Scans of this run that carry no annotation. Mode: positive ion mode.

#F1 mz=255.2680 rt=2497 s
- Top (over 70%): 56.9850, 199.1470
- High (30 to 70%): 54.9010, 68.9750, 83.0981, 97.0751, 195.1221
- Mid (10 to 30%): 70.9700, 85.0470, 94.9611, 99.0310, 109.1271, 111.0991, 114.0130, 123.0731, 135.0870, 137.1310, 139.0321, 142.0681, 149.0561, 166.9870, 170.9891, 173.1711, 179.2230, 181.0951, 209.1770, 213.1640, 237.0591

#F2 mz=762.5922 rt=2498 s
- Top (over 70%): 184.0310
- Mid (10 to 30%): 185.1320
- Low (up to 10%): 86.0971, 100.0650, 125.0631, 185.8540, 186.1980, 579.6180

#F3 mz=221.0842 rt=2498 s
- Top (over 70%): 148.9431
- Mid (10 to 30%): 73.0240, 91.0380, 93.1281, 208.9860
- Low (up to 10%): 44.9660, 54.9700, 56.8970, 58.9800, 74.0321, 75.0361, 81.0270, 83.1001, 91.9980, 97.0361, 106.9481, 109.0221, 121.1200, 123.0540, 134.9021, 139.0230, 145.0901, 163.1450, 167.1110, 176.9740, 181.0910, 205.0930, 210.9560

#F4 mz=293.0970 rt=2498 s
- Top (over 70%): 101.0691, 123.0510
- Mid (10 to 30%): 57.0381, 148.9840, 197.0620
- Low (up to 10%): 58.9010, 69.0350, 70.9850, 74.0721, 81.0390, 83.1060, 95.1061, 109.1150, 110.9961, 121.0580, 135.0230, 152.9990, 163.0161, 165.1160, 174.9421, 177.1100, 181.0471, 215.1761, 219.0990, 233.1680, 237.1131, 257.0221, 275.1340

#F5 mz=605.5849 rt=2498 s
- Top (over 70%): 299.2820, 346.4261
- High (30 to 70%): 95.0681, 570.5870
- Mid (10 to 30%): 68.9650, 81.0900, 83.1020, 97.0910, 135.1061, 265.2061, 267.2281
- Low (up to 10%): 71.0090, 85.0020, 102.0670, 109.1290, 111.1141, 121.0090, 136.0831, 165.0221, 225.0441, 264.2030, 272.2560, 345.3170, 415.3591, 545.5900, 563.8770, 571.1951, 587.5250

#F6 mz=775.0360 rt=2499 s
- Top (over 70%): 102.1070, 315.3221, 509.9821
- High (30 to 70%): 314.2881, 383.8800, 425.8040, 467.8271, 513.8171, 541.8850, 578.0020, 714.9230
- Mid (10 to 30%): 355.6680, 356.1340, 440.8390, 466.7720, 482.8300, 514.7460, 526.0350, 552.2430, 563.7191, 590.9551, 605.0480
- Low (up to 10%): 184.0390, 399.8950, 424.8360, 494.6550, 512.8151, 514.2841

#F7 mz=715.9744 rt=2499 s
- Top (over 70%): 384.7600, 426.7891, 510.9701
- High (30 to 70%): 441.7670, 468.8670, 514.7870, 542.9270, 578.9220, 606.0151
- Mid (10 to 30%): 357.1390, 399.8430, 400.7710, 425.7620, 467.8070, 472.7500, 483.7310, 484.0490, 495.7750, 515.8970, 521.8460, 563.9520, 564.9380, 591.9800
- Low (up to 10%): 513.8671, 526.9730, 536.9360, 537.9470, 549.8041

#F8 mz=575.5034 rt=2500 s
- Top (over 70%): 81.0250, 95.1151
- High (30 to 70%): 67.0021, 71.0451, 83.0981, 97.0730, 109.1450, 123.1541, 239.1911
- Mid (10 to 30%): 69.0990, 85.0581, 107.0650, 111.1020, 121.0400, 135.1581, 137.1180, 149.0210, 161.1031, 163.1560, 237.1500, 263.2000
- Low (up to 10%): 79.0580, 105.0261, 133.0960, 151.1070, 177.1050, 221.2060, 313.2870

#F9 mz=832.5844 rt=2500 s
- Top (over 70%): 184.0810, 649.5430
- High (30 to 70%): 773.5720
- Mid (10 to 30%): 86.0440, 146.9760, 298.9530, 355.0190, 650.0651
- Low (up to 10%): 70.9341, 125.0810, 167.1300, 224.9960, 236.1871, 239.1350, 325.2901, 341.2050, 359.0470, 395.2890, 466.6870, 489.3721, 511.8210, 535.3710, 547.3280, 551.1090, 561.5150, 576.3521, 627.6560, 814.6230

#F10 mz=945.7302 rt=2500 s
- Top (over 70%): 102.0640, 786.8520
- High (30 to 70%): 85.0821, 94.9420, 109.0690, 110.0690, 146.9880, 482.4030, 502.1300, 503.1970, 505.4880, 577.4100, 676.3561, 694.3430, 734.8881, 777.5210, 789.7510, 819.2391, 885.8940
- Mid (10 to 30%): 201.1720, 263.2280, 321.1770, 339.0800, 588.3530, 654.7360, 800.9100, 847.4180, 928.3610

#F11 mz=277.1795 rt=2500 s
- Top (over 70%): 56.9320, 59.9250, 222.2280, 232.0980, 236.2140
- High (30 to 70%): 57.8960, 162.0510, 194.1730, 218.0461
- Mid (10 to 30%): 80.9180, 95.1200, 108.0600, 123.0700, 133.9211, 147.0371, 147.8631, 162.9340, 174.7970, 176.2160, 177.0171, 178.1360, 179.9090, 202.1340, 221.1830, 235.2321, 235.8050, 260.1400, 261.3110

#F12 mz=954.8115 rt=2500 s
- Top (over 70%): 673.5270
- High (30 to 70%): 625.4271
- Mid (10 to 30%): 100.0980, 101.0651, 506.2801, 603.6970, 625.7340, 651.8690
- Low (up to 10%): 80.9990, 83.0900, 92.9650, 96.0150, 122.9571, 184.1750, 247.1860, 339.0321, 353.3630, 353.7870, 388.8480, 405.2670, 418.2500, 570.8300, 587.9810, 683.4850, 716.2271, 775.5280, 776.4830, 895.7430

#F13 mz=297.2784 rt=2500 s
- Top (over 70%): 227.0891
- High (30 to 70%): 225.0210
- Mid (10 to 30%): 54.9380, 56.9501, 69.0930, 71.0300, 73.0670, 80.9930, 83.0740, 91.0300, 93.0870, 226.0320, 229.0410, 281.0500, 283.0310
- Low (up to 10%): 73.8870, 74.9390, 84.9950, 95.0530, 97.0600, 107.1420, 109.0561, 111.0971, 125.1390, 139.0631, 237.0050, 241.0571, 279.1940

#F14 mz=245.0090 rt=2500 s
- Top (over 70%): 55.0320, 83.0590, 99.0400, 144.9670, 160.9730, 162.9890
- High (30 to 70%): 56.9951, 83.9650, 86.9671, 94.9650, 114.1041, 119.0200, 121.0961, 133.1181, 175.0960, 185.0960, 189.2170, 199.0770, 217.0491, 227.2480
- Mid (10 to 30%): 67.0770, 73.0610, 86.0730, 92.9661, 111.1420, 148.9260, 171.1980, 203.1580

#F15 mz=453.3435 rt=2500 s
- Top (over 70%): 435.3970
- High (30 to 70%): 210.1830
- Mid (10 to 30%): 209.0461, 226.2570, 336.0720, 417.3930
- Low (up to 10%): 56.9621, 95.0951, 102.0251, 111.0710, 121.0760, 123.0721, 182.0081, 227.1411, 241.0960, 253.1550, 263.1711, 307.3520, 326.2110, 354.0261, 362.3270, 363.2000, 369.1480, 389.9621, 407.2450, 412.9770, 431.4431, 435.9380

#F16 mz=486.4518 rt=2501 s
- Top (over 70%): 60.0220
- Mid (10 to 30%): 88.0900
- Low (up to 10%): 70.9040, 81.0950, 89.0330, 115.1060, 133.1711, 137.0991, 202.0630, 203.1240, 228.1501, 249.2520, 261.7220, 320.2320, 358.9130, 360.6610, 373.4021, 374.9390, 386.9240, 402.4950, 402.9490, 415.2141, 425.0710, 425.4240, 433.1740, 433.5320, 435.2480, 468.3220

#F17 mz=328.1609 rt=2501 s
- Top (over 70%): 221.0370, 239.0981
- Mid (10 to 30%): 98.9840, 225.1420, 234.0201
- Low (up to 10%): 56.9610, 69.0280, 71.0470, 72.9480, 83.1041, 85.0641, 90.0310, 97.1030, 142.1740, 148.9021, 153.0710, 153.9870, 184.0901, 202.2230, 226.8150, 229.0310, 230.1751, 233.0690, 243.2401, 267.9530, 293.2620, 310.2580, 311.1560

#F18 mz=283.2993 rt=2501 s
- Top (over 70%): 142.0070
- High (30 to 70%): 88.0171
- Mid (10 to 30%): 54.9221
- Low (up to 10%): 56.9960

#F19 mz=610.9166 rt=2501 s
- Top (over 70%): 356.1870
- High (30 to 70%): 355.1350
- Mid (10 to 30%): 72.9110, 221.0211, 222.0910, 239.0080, 286.0550, 298.8620, 300.2100, 415.1291, 468.8830, 510.9200, 511.3130, 515.0601, 542.9430
- Low (up to 10%): 167.0211, 240.0460, 299.3441, 337.2281, 356.8140, 384.8490, 396.9590, 419.8421, 426.7430, 427.1050, 440.8580, 484.0690, 547.0651

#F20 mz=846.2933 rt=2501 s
- Top (over 70%): 239.1021, 549.5280, 575.4230
- High (30 to 70%): 184.0790, 221.0181, 225.0090, 295.0751, 298.9870, 547.5040, 573.5790, 601.5641
- Mid (10 to 30%): 81.1071, 83.1130, 86.0791, 149.0670, 167.0930, 313.2040, 313.7731, 354.9710, 369.1681, 551.5690, 577.6940, 663.5901
- Low (up to 10%): 222.9341, 227.0501, 245.2670, 263.1851, 319.3741

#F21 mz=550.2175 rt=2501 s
- Top (over 70%): 384.8110
- High (30 to 70%): 426.8380, 468.8330
- Mid (10 to 30%): 356.9910, 510.9460
- Low (up to 10%): 149.0070, 221.1771, 222.0511, 223.1711, 224.1440, 224.8700, 225.2250, 226.0430, 227.0920, 239.0531, 240.1060, 241.0371, 296.1490, 297.1400, 298.0830, 299.1640, 299.9870, 301.1180, 356.1130, 372.0571, 383.8300, 426.2240, 497.3000

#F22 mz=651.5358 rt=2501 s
- Top (over 70%): 81.0481, 121.0871
- High (30 to 70%): 66.9861, 69.0410, 79.0461, 83.0640, 90.9930, 93.0751, 97.1090, 105.0950, 109.0731, 111.0640, 117.0841, 119.0741, 131.0710, 133.0541, 135.0940, 145.1100, 265.2141, 339.2950
- Mid (10 to 30%): 123.1430, 147.0900, 149.1530, 159.1730, 161.0830, 173.1320, 201.0811, 247.1590

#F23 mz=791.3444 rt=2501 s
- Top (over 70%): 184.0610
- High (30 to 70%): 315.3460
- Mid (10 to 30%): 314.2770, 775.3720
- Low (up to 10%): 86.0270, 120.0530, 239.2881, 426.0470, 493.3011, 495.4040, 514.8951, 521.4780, 547.6120, 556.0630, 572.2841, 579.3431, 582.2471, 599.2020, 609.3820, 609.7810, 646.6610, 651.5810, 652.1420, 730.4860, 732.5151, 733.6810, 774.4850, 775.9390

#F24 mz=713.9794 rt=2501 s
- Top (over 70%): 466.9540, 508.9531
- High (30 to 70%): 424.6910, 425.1080, 481.7721, 512.8810, 576.9241, 603.9271
- Mid (10 to 30%): 354.9690, 383.0270, 397.7440, 398.7470, 439.6940, 440.0280, 513.9360, 540.9570, 589.8331, 713.9730
- Low (up to 10%): 369.7090, 438.7661, 480.8191, 494.0640, 508.5280, 512.4250, 534.6760, 535.7991, 561.8950, 562.9160

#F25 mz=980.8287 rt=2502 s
- Top (over 70%): 83.1131
- High (30 to 70%): 99.8870, 216.0540, 280.7821, 327.7561, 393.3210, 403.9680, 405.4241, 559.9481, 687.4580, 689.2790, 724.4790, 745.5630, 751.7081, 910.8090
- Mid (10 to 30%): 106.8900, 149.1630, 363.3150, 406.9940, 482.2190, 542.5050, 567.7710, 570.4770, 591.5280, 625.6141, 660.7950, 774.4010, 820.6750

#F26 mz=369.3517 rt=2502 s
- Top (over 70%): 111.0070, 129.0520
- High (30 to 70%): 101.0571, 147.0231, 285.0161, 357.7701
- Mid (10 to 30%): 57.0300, 71.0471, 73.0091, 91.0780, 148.9930, 166.9671, 301.0150, 355.1200
- Low (up to 10%): 54.9730, 81.0890, 83.0571, 109.0611, 148.0550, 150.0410, 151.0130, 162.0290, 169.0840, 268.9330, 299.0820, 300.1150, 355.8170, 357.2401

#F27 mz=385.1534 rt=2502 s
- Top (over 70%): 227.0150
- High (30 to 70%): 225.1050, 238.9890, 241.0510, 245.9220, 358.7760
- Mid (10 to 30%): 73.0210, 91.0921, 99.0830, 148.9611, 161.9230, 167.0320, 169.0711, 174.0060, 219.0230, 220.0420, 221.0110, 222.8830, 223.2101, 225.9650, 228.8880, 240.1001, 263.0800, 297.2261, 298.0840, 298.9580, 300.9231, 331.2031

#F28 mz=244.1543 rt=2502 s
- Top (over 70%): 54.9810, 83.0751
- Mid (10 to 30%): 73.0030, 159.9671
- Low (up to 10%): 56.9211, 57.9850, 69.0691, 84.9960, 97.0461, 103.0911, 112.0891, 113.9450, 127.1701, 129.9700, 131.1380, 131.8620, 134.0381, 144.8921, 155.0591, 156.0871, 157.9420, 162.0780, 169.9870, 185.8830, 188.0150, 214.0270, 216.0000, 226.2040

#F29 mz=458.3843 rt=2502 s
- Top (over 70%): 127.1180
- High (30 to 70%): 203.0530, 308.2860
- Mid (10 to 30%): 70.9820, 88.0660, 139.0570, 153.0861, 181.0970, 199.0510, 315.1550, 357.4011
- Low (up to 10%): 74.0330, 83.0480, 88.9231, 101.0550, 102.1001, 109.1051, 120.9480, 164.9060, 185.0851, 194.1651, 324.2120, 359.1761, 387.2131, 398.3820, 402.2290, 402.6650, 440.0251

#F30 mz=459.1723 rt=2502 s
- Top (over 70%): 158.9171, 225.0831, 226.0031, 300.0970
- High (30 to 70%): 72.9870, 148.9740, 166.9930, 167.9601, 221.1390, 239.1570, 239.9690, 383.2881
- Mid (10 to 30%): 90.9740, 102.0670, 119.0040, 149.8751, 222.0020, 226.8390, 227.1700, 227.9381, 281.0091, 281.9850, 296.1431, 298.8360, 299.1740, 314.0121, 370.0600, 382.6741

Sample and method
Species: Homo sapiens
Acquired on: Orbitrap Eclipse
Preparation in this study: NIST SRM 1950 plasma lipid extract, capillary nanoLC, nanoelectrospray, Orbitrap Eclipse; data-dependent MS/MS acquired in Orbitrap or linear ion trap.
Method: MS/MS in quadrupole linear ion trap
Material: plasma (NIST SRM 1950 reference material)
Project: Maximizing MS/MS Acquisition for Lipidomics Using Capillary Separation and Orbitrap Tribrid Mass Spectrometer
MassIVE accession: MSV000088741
